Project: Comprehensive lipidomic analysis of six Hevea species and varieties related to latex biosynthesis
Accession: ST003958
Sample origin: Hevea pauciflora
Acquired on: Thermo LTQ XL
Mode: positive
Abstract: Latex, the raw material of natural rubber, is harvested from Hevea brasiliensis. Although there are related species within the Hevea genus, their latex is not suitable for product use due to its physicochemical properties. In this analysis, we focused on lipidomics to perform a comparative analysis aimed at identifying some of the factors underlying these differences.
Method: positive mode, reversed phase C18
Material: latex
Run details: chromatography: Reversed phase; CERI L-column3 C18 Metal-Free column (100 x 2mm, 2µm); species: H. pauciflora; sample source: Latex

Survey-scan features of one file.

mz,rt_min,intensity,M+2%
281.1,11.43,4.2e3,-
219.2,11.43,2.9e3,-
311.3,11.43,1.6e3,-
574.6,11.45,3.0e3,-
209.1,11.45,2.5e3,-
523.3,11.49,6.1e3,-
265.2,11.49,4.6e3,-
415.1,11.49,3.1e3,-
297.1,11.49,3.1e3,-
249.1,11.54,1.8e3,-
283.3,11.59,3.5e3,-
745.3,11.63,3.4e3,-
282.3,11.65,7.7e3,-
341.1,11.66,5.2e3,-
225.0,11.67,2.8e3,-
219.2,11.69,3.3e3,-
349.2,11.70,3.3e3,-
487.3,11.72,3.1e3,-
697.2,11.73,6.6e3,-
221.1,11.74,4.0e3,-
310.3,11.74,1.8e3,-
309.3,11.84,8.5e3,-
532.4,11.84,4.3e3,-
311.3,11.84,3.7e3,-
328.3,11.84,2.7e3,-
596.2,11.84,2.4e3,-
249.1,11.89,2.7e3,-
445.1,11.89,2.5e3,-
341.1,11.90,5.5e3,-
687.2,11.90,3.5e3,-
429.1,11.93,5.5e3,-
225.0,11.93,3.1e3,-
497.2,11.94,5.0e3,-
554.6,11.98,4.4e3,-
331.2,11.98,4.4e3,-
621.1,12.00,2.7e3,-
299.1,12.01,5.6e3,-
762.3,12.04,3.5e3,-
283.2,12.04,3.3e3,-
219.2,12.05,2.6e3,-
